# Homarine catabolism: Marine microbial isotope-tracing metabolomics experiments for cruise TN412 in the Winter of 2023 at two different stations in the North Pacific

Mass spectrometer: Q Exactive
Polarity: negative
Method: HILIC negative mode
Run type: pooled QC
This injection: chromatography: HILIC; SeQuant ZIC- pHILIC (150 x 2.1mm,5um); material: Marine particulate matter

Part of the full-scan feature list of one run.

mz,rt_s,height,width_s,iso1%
82.040,1428,4.5e5,71,-
163.062,1429,7.1e5,71,-
73.016,1432,1.4e6,6,-
75.008,1434,8.2e5,35,-
82.029,1435,1.5e6,24,-
111.019,1435,9.8e5,15,-
76.990,1435,4.3e5,55,-
90.970,1436,2.0e6,25,-
136.051,1436,1.7e6,58,-
95.024,1436,1.5e6,46,-
134.035,1436,1.1e6,50,-
123.055,1436,5.2e5,72,-
119.024,1437,6.4e5,13,-
96.008,1439,8.9e5,8,-
72.992,1439,4.8e5,30,-
76.987,1440,1.1e6,5,-
125.035,1443,1.2e6,34,-
66.009,1444,1.3e6,73,-
108.019,1444,1.1e6,7,-
111.019,1444,9.9e5,7,-
121.040,1444,8.9e5,53,-
97.040,1444,8.8e5,26,-
75.008,1444,8.2e5,6,-
137.035,1444,7.9e5,74,-
123.019,1444,5.7e5,75,-
166.061,1444,4.7e5,91,-
76.987,1445,1.3e6,11,-
74.024,1448,9.4e5,32,-
61.017,1450,5.7e5,5,-
65.997,1451,1.2e6,24,-
96.008,1451,9.7e5,11,-
119.024,1451,7.8e5,24,-
105.045,1451,7.6e5,53,-
138.030,1451,6.3e5,83,-
111.019,1452,1.0e6,5,-
132.983,1452,6.4e5,29,-
124.051,1453,5.0e5,4,-
61.987,1455,7.5e5,20,-
81.045,1457,7.1e5,27,-
90.970,1458,2.0e6,23,-
80.964,1460,6.8e5,53,-
121.040,1461,8.3e5,4,-
95.024,1462,1.5e6,11,-
111.019,1462,9.9e5,9,-
96.008,1462,8.8e5,10,-
76.987,1464,3.5e6,12,-
122.035,1464,2.1e6,92,6
82.029,1464,1.5e6,43,-
86.024,1464,1.5e6,84,-
125.035,1464,1.2e6,28,-
96.008,1464,1.1e6,7,-
134.035,1464,1.1e6,18,-
121.040,1464,8.5e5,6,-
124.051,1464,6.3e5,21,-
83.024,1465,6.3e6,92,-
68.013,1465,5.1e6,91,-
98.024,1465,2.1e6,81,-
107.024,1465,1.7e6,91,-
95.024,1465,1.6e6,35,-
65.997,1465,1.2e6,42,-
99.019,1465,1.1e6,83,4
111.019,1465,1.0e6,6,-
108.019,1465,1.0e6,9,-
113.035,1465,9.4e5,55,5
97.040,1465,9.4e5,9,7
75.008,1465,9.3e5,22,-
152.046,1465,6.6e5,92,8
72.992,1465,6.4e5,29,-
164.046,1465,6.2e5,91,10
114.019,1465,5.7e5,62,-
140.046,1465,5.5e5,56,-
139.050,1465,4.8e5,92,-
94.029,1465,4.7e5,37,-
100.003,1465,4.6e5,43,-
84.008,1465,4.4e5,32,-
108.019,1471,6.5e5,6,-
96.008,1475,8.5e5,5,-
111.019,1475,8.2e5,6,-
75.008,1475,7.9e5,6,-
97.040,1475,8.2e5,12,-
121.040,1475,6.0e5,11,-
111.019,1480,9.3e5,6,-
125.035,1484,1.2e6,22,-
108.019,1484,8.6e5,7,-
75.008,1484,8.4e5,10,-
137.035,1484,7.5e5,4,-
72.992,1484,5.0e5,7,-
97.040,1485,8.4e5,14,7
140.965,1485,6.7e5,5,-
134.035,1486,9.7e5,21,-
111.019,1486,9.0e5,6,-
121.040,1486,8.7e5,17,-
90.009,1486,6.0e5,32,-
94.029,1486,4.4e5,21,-
108.019,1487,8.5e5,5,7
156.942,1487,5.0e5,18,-
76.987,1487,4.7e6,6,1
73.016,1487,2.1e6,10,-
93.008,1488,8.4e5,18,-
146.035,1488,4.2e5,56,-
